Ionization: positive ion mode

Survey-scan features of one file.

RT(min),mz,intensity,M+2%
17.71,559.496,2.7e1,-
17.71,549.522,2.2e1,-
17.71,639.663,2.2e1,-
17.71,617.591,2.1e1,-
17.71,710.645,2.0e1,-
17.71,327.261,1.8e1,-
17.71,366.327,1.7e1,-
17.72,566.569,6.3e1,-
17.72,596.617,5.7e1,-
17.72,610.624,5.0e1,-
17.72,644.621,4.7e1,-
17.72,506.469,3.0e1,-
17.72,496.477,2.9e1,-
17.72,145.993,2.7e1,-
17.72,747.584,2.0e1,-
17.72,440.372,2.0e1,-
17.72,723.513,1.5e1,-
17.72,622.634,7.0e1,-
17.72,526.536,4.1e1,-
17.72,595.608,3.9e1,-
17.72,591.559,3.1e1,-
17.72,273.175,2.4e1,-
17.72,961.578,1.8e1,-
17.73,608.610,7.4e1,-
17.73,540.549,5.7e1,-
17.73,664.675,4.4e1,-
17.73,579.566,3.7e1,-
17.73,565.553,3.3e1,-
17.73,597.613,2.8e1,-
17.73,512.520,2.5e1,-
17.73,507.462,2.4e1,-
17.73,486.268,2.4e1,-
17.73,529.448,2.1e1,-
17.73,671.615,1.6e1,-
17.74,550.539,5.5e1,-
17.74,609.623,3.4e1,-
17.74,226.955,3.0e1,-
17.74,525.522,3.0e1,-
17.74,684.643,3.0e1,-
17.74,694.507,2.9e1,-
17.74,666.704,2.7e1,-
17.74,445.329,2.5e1,-
17.74,385.290,2.4e1,-
17.74,493.465,1.9e1,-
17.74,708.512,1.7e1,-
17.75,606.602,7.1e1,-
17.75,594.600,7.0e1,-
17.75,580.582,6.9e1,-
17.75,632.619,6.8e1,-
17.75,562.543,6.4e1,-
17.75,538.536,5.6e1,-
17.75,638.653,5.2e1,-
17.75,510.502,3.6e1,-
17.75,357.271,3.4e1,-
17.75,560.521,3.3e1,-
17.75,561.518,3.1e1,-
17.75,692.719,3.0e1,-
17.75,429.320,2.8e1,-
17.75,603.557,2.8e1,-
17.75,718.724,2.4e1,-
17.75,495.474,1.7e1,-
17.75,136.024,1.6e1,-
17.76,582.601,5.4e1,-
17.76,514.543,2.3e1,-
17.76,519.472,2.2e1,-
17.76,541.558,1.8e1,-
17.76,501.408,1.7e1,-
17.77,646.628,6.3e1,-
17.77,619.600,4.3e1,-
17.77,621.621,3.8e1,-
17.77,617.582,3.1e1,-
17.77,702.689,3.0e1,-
17.77,732.742,2.0e1,-
17.78,554.564,5.2e1,-
17.78,568.592,4.7e1,-
17.78,661.625,3.5e1,-
17.78,663.483,3.4e1,-
17.78,217.109,3.0e1,-
17.78,495.464,2.0e1,-
17.78,399.313,1.9e1,-
17.78,147.995,1.8e1,-
17.78,610.636,5.9e1,-
17.78,660.657,4.9e1,-
17.79,647.649,2.5e1,-
17.81,664.683,6.0e1,-
17.81,472.851,5.5e1,-
17.81,625.663,2.4e1,-
17.82,109.964,4.6e1,-
17.83,245.884,6.3e1,-
17.83,451.255,2.3e1,-
17.83,137.968,5.8e1,-
17.83,124.962,2.6e1,-
17.84,158.006,3.7e1,-
17.84,195.999,3.1e1,-
17.85,358.816,4.6e1,-
17.85,138.997,2.6e1,-
17.87,166.989,2.0e1,-
17.88,313.822,4.6e1,-
17.88,341.819,4.1e1,-
17.88,425.768,3.3e1,-
